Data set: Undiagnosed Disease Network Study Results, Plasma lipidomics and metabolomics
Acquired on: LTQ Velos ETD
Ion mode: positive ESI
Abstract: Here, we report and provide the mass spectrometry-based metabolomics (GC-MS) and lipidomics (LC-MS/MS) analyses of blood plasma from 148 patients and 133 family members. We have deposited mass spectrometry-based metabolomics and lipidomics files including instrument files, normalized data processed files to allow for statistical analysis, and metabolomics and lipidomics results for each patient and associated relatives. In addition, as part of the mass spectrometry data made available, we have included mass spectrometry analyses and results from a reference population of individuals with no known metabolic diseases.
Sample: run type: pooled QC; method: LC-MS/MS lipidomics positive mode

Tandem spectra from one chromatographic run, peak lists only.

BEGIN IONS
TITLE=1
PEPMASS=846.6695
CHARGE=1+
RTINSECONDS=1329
146.9822 10
184.0737 100
218.0185 5
377.4274 4
397.8145 4
456.0534 4
476.4974 4
663.5692 6
718.0875 5
787.5634 19
809.6914 4
812.1689 4
END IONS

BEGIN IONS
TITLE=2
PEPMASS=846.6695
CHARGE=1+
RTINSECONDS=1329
787.6101 49
788.6891 100
816.0997 5
END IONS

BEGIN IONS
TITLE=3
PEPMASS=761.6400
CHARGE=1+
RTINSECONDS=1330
184.0317 100
185.0271 24
186.0466 8
743.6836 15
END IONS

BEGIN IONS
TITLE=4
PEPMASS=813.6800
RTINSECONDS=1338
184.0549 100
185.0754 20
186.0816 5
794.8327 10
795.7806 15
END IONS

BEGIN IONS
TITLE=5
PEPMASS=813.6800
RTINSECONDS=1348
184.0944 100
185.0988 19
186.0720 5
753.7007 5
794.7786 13
795.8842 14
END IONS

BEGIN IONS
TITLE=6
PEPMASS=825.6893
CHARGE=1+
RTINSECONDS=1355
184.0876 100
765.6727 18
766.6766 24
795.5699 7
796.4141 6
807.8673 13
END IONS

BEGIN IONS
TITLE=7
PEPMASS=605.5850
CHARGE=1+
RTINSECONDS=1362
299.2990 54
346.4063 46
570.6513 64
587.7639 7
588.6324 100
END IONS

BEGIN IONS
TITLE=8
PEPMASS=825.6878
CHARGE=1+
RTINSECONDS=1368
184.0803 100
765.7238 17
766.7146 27
796.5466 7
807.8201 23
END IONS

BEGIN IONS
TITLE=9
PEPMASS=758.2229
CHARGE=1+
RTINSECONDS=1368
147.0660 8
149.0453 36
167.0557 5
184.0738 100
221.0850 27
225.0435 19
239.0956 10
281.0517 52
285.0105 8
299.0625 46
326.9666 6
341.0187 38
344.9774 13
355.0710 23
359.0294 33
415.0378 31
429.0897 8
475.0050 4
END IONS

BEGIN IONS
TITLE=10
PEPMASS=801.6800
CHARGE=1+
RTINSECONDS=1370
184.0762 100
185.0247 15
782.7440 16
783.7465 8
END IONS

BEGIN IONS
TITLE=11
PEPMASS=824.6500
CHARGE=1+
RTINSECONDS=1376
184.0738 24
824.6609 100
END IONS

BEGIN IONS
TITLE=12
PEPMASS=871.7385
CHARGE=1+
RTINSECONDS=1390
556.8829 6
633.6125 9
687.5065 4
688.6623 100
689.8393 7
748.7043 6
811.3058 9
812.0400 10
812.6803 63
813.7440 85
828.6232 5
835.7421 7
836.7103 6
853.9105 32
854.8151 12
863.3940 4
END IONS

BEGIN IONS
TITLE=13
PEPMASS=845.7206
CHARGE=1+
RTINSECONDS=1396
104.1071 15
184.0737 100
185.0775 7
264.2686 9
491.7976 6
492.2939 5
520.8319 11
521.3330 11
521.8314 14
522.3407 4
612.6099 23
613.6129 11
630.6182 6
631.6085 5
798.1027 6
END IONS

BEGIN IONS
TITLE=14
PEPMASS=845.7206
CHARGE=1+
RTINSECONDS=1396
184.1436 11
530.2036 20
531.0298 22
607.3329 5
613.6986 5
630.7102 30
631.7710 21
753.7424 4
807.0436 12
809.7948 4
816.0245 38
816.7444 12
827.6571 16
836.4372 100
837.2162 42
END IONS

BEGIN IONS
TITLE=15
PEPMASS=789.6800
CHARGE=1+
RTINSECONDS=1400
184.0447 100
185.0473 18
770.7033 12
771.7183 10
END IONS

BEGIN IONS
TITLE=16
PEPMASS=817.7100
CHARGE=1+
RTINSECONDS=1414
184.0800 100
185.0781 27
186.0451 9
788.6671 4
799.7435 20
END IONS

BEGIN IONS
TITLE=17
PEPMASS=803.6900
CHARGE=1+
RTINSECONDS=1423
184.0927 100
185.0073 16
784.8162 17
785.8095 8
END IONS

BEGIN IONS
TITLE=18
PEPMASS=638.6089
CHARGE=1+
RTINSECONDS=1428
283.2515 60
311.2884 67
356.3735 3
638.6038 100
END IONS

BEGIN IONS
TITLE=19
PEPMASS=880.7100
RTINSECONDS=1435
184.0424 100
185.0679 19
820.7793 5
END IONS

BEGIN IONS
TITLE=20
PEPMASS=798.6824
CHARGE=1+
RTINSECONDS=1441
618.6428 18
636.6042 9
780.7233 100
798.6721 23
END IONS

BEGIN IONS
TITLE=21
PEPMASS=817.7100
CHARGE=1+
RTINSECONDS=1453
184.0721 100
185.0679 26
186.0490 9
799.8154 28
END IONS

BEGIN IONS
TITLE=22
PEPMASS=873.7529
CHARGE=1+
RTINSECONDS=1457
575.0115 12
590.6614 10
599.5914 10
615.5460 10
623.3396 9
632.7380 12
635.4620 40
685.5507 12
689.9495 26
690.7291 17
725.6144 10
743.2237 19
749.8120 12
813.1314 13
813.8198 32
814.6693 28
815.6725 25
837.6965 76
838.7430 44
839.8133 9
843.1425 15
844.0649 10
844.7924 24
854.0150 17
855.2193 79
855.8561 100
856.7707 91
864.8176 16
END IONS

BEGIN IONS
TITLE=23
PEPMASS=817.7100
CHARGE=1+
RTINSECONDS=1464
184.0488 100
185.0410 26
186.0322 10
799.7715 29
END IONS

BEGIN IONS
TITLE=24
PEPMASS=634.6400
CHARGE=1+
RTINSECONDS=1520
252.2695 10
253.2729 12
264.2693 77
265.2725 100
266.2782 27
282.2799 19
283.2834 23
284.2864 6
368.3898 10
616.6394 19
634.6459 6
END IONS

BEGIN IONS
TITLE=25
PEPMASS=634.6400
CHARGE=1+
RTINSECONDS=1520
264.3075 34
265.2827 38
266.2828 17
282.3011 4
603.7359 6
604.7009 10
615.6928 52
616.6815 100
END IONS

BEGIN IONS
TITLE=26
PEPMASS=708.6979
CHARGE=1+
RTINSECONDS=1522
309.2781 7
311.3470 10
325.3521 5
409.4380 11
411.3735 13
452.2869 6
470.7668 5
523.5388 8
551.7386 5
568.0177 5
577.4348 7
608.5379 6
623.4949 6
632.6505 40
645.5345 6
648.5579 18
649.3997 7
650.6675 90
651.4422 6
662.4534 9
663.5944 19
664.5748 7
672.5546 8
673.4962 10
681.5518 9
689.9913 10
690.7600 100
691.6261 52
END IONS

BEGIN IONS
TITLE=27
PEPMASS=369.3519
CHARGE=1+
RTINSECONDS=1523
95.1108 16
135.1368 57
147.1032 51
149.1295 34
161.1568 62
163.1604 21
175.1508 45
179.1662 16
189.1643 55
201.1582 21
203.1916 54
205.1811 23
215.1658 42
217.2152 27
219.2078 34
229.2745 41
233.2306 73
243.1991 100
245.2901 21
247.3017 29
257.2080 65
259.2177 58
273.2118 42
285.2255 18
287.2386 67
313.2860 22
327.1952 16
351.2737 22
END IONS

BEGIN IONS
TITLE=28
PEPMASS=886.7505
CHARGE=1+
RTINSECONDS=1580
575.5624 100
851.8473 6
868.0775 4
869.1970 13
869.8389 69
END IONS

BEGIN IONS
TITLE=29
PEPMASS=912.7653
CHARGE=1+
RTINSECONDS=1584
599.6123 4
601.5574 100
603.5404 7
613.5138 6
877.7578 11
895.7182 91
END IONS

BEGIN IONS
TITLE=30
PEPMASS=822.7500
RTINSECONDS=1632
521.4680 32
522.5004 92
523.4792 96
524.5035 33
525.5015 32
547.5009 22
548.5223 73
549.5256 100
550.5192 71
551.5105 89
575.5378 13
576.5540 47
577.5577 58
578.5814 19
579.5706 21
604.5783 11
605.6014 20
787.7877 5
804.6492 4
805.7754 64
END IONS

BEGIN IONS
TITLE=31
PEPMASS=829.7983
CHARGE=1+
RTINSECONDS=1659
95.0851 6
225.2222 7
272.2975 7
523.4728 47
570.5484 100
END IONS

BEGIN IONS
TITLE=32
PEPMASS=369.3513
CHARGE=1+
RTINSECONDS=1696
109.1078 11
121.0680 13
135.1075 58
147.1351 53
149.0966 34
161.1449 71
163.1474 18
165.1398 11
175.1547 37
189.1652 51
201.1516 18
203.1774 55
205.1900 25
215.2056 38
217.2210 22
219.2007 34
229.2003 32
233.2468 66
243.2039 100
245.2561 15
247.2265 25
257.2330 58
259.2645 56
273.2938 45
285.2764 14
287.2597 63
299.3383 14
313.3004 23
END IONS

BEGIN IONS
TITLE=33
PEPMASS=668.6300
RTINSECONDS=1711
283.2592 27
370.3960 100
371.4070 68
650.7262 27
651.6763 17
END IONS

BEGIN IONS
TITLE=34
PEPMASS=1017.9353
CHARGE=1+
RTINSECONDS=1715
369.4027 100
493.5084 9
565.5425 8
647.6683 28
649.6717 60
729.7452 4
END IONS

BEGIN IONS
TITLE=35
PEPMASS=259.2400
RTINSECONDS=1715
95.1081 18
107.1150 9
109.1272 14
119.1051 18
121.1607 12
123.1464 8
133.1322 39
147.1181 76
149.1434 29
163.1669 28
175.1828 33
177.1968 22
189.2175 41
203.2227 100
217.2021 16
231.2114 20
END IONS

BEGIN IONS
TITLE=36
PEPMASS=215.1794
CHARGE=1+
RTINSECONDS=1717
81.0848 16
95.0832 14
97.1117 5
105.0995 29
107.1257 16
119.0950 55
121.1556 39
131.1409 17
133.0907 86
135.1216 20
145.1634 42
147.0798 7
159.1295 100
173.1404 47
187.1458 75
END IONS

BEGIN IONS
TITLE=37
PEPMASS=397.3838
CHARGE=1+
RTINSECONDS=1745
135.1587 59
147.1403 45
149.1634 40
161.1664 66
163.1746 22
165.1982 14
175.1862 43
189.1730 53
201.1875 17
203.1845 68
215.1753 41
217.1830 28
229.1938 34
233.1932 17
243.2236 100
247.2394 25
257.2564 84
261.2588 59
271.2407 26
273.2633 15
275.2707 26
285.2809 38
287.2594 50
299.3080 38
301.3007 39
313.2761 16
315.2936 61
379.2856 20
END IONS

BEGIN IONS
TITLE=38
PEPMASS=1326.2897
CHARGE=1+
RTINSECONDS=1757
509.6600 31
673.7178 39
753.9445 42
791.1915 51
949.8586 47
955.9794 23
1024.6331 45
1044.5966 62
1112.8062 53
1122.0981 33
1125.7297 30
1220.8352 73
1226.1654 70
1238.9572 20
1254.7864 39
1265.7765 62
1267.6262 18
1268.6680 100
1269.4393 35
1273.6163 69
1291.2152 69
1309.3063 100
1318.6185 65
END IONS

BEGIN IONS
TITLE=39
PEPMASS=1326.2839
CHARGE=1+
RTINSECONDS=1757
305.2960 12
674.6730 38
675.7460 88
691.5739 15
729.6984 9
751.3608 21
877.7612 35
1011.7595 15
1026.9983 16
1079.9280 16
1108.4246 14
1112.4744 9
1122.2437 14
1158.5717 7
1186.6332 15
1187.6108 29
1252.7529 14
1266.8640 100
1268.1833 36
1281.2260 54
1290.0841 28
1296.2927 87
1297.7943 8
1307.5293 33
END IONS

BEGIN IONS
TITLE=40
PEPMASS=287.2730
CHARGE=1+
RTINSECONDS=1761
81.0721 4
95.1264 8
97.0844 2
107.1206 4
109.0350 7
119.0525 3
121.0707 9
133.1606 6
135.1063 24
147.1098 15
149.1483 10
151.1046 4
161.1192 23
175.1623 44
177.1768 13
189.1800 21
191.1565 17
203.1932 31
205.2404 14
217.1672 19
231.2143 26
245.2578 4
259.2119 7
269.1843 2
287.2759 100
END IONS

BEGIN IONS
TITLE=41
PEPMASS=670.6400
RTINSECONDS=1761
283.2535 16
284.3505 23
285.0443 5
303.3409 28
311.2564 24
312.2726 11
313.3139 5
369.3478 12
370.3068 18
371.4515 28
397.2774 7
439.3981 6
469.2559 5
509.4337 5
532.5283 10
541.2169 7
569.4614 6
582.5059 5
597.4282 5
610.2861 8
611.3693 13
612.3940 14
613.3593 7
625.9702 9
634.6003 12
635.4315 16
652.6087 100
653.4708 52
END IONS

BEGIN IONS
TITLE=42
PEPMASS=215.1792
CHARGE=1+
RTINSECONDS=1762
93.1048 5
95.1207 6
105.1417 29
119.1002 62
123.1610 6
131.1362 11
133.1160 100
135.1688 14
145.1917 48
147.1464 20
159.1286 91
173.1249 48
187.1031 73
197.0930 9
END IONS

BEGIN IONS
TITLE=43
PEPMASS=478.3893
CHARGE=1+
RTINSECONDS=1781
157.0398 5
251.2434 6
295.2638 5
337.2710 9
365.2029 7
377.1577 5
379.3382 5
383.1764 5
391.2803 9
393.1327 16
415.1777 14
416.3975 6
418.3341 30
419.2675 23
420.2025 18
421.2368 23
433.4354 10
434.3598 7
435.1797 9
436.3550 5
437.1929 7
442.3340 9
443.2866 26
450.1311 5
459.6756 24
460.4174 69
461.3034 100
469.7287 8
END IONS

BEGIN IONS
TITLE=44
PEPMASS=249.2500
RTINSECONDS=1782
118.1474 26
132.1296 100
231.1399 11
END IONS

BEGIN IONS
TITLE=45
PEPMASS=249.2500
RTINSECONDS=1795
118.1013 28
132.1012 100
231.1954 11
END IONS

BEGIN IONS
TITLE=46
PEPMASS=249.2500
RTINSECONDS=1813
118.1254 29
132.1497 100
231.1810 11
END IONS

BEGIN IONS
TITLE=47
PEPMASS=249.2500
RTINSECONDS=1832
118.1580 25
132.1351 100
231.1700 11
END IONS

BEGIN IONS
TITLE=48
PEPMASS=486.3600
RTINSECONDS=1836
223.0937 82
240.9613 73
255.2341 100
343.2255 90
344.0692 80
351.3891 79
368.6566 77
411.4346 98
417.1096 77
END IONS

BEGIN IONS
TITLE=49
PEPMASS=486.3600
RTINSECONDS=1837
195.2253 5
283.2312 7
311.2247 4
337.2087 5
354.2268 6
355.2463 7
367.3597 5
396.0053 5
397.2731 6
398.2715 8
399.2935 100
401.1915 20
426.3430 16
427.4131 4
428.1530 16
442.3651 8
443.2600 4
444.1958 4
445.2223 4
450.2378 10
451.2824 18
468.3702 72
469.2847 82
477.3887 8
478.0097 5
END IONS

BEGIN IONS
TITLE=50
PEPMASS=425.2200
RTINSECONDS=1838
122.9958 7
181.0833 6
211.1450 5
223.1999 6
237.1157 8
239.1869 7
251.2295 7
253.1914 6
267.1835 7
281.1693 7
293.1218 7
295.1768 15
309.2259 7
311.2307 9
323.3159 6
325.3293 7
337.0782 13
343.3254 7
351.2489 12
365.2289 100
366.3050 6
367.2261 21
379.2568 9
381.3029 7
383.3116 8
389.2199 15
407.3498 71
408.3833 21
END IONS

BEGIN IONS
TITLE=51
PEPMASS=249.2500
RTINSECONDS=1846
118.1251 25
132.1441 100
231.1576 12
END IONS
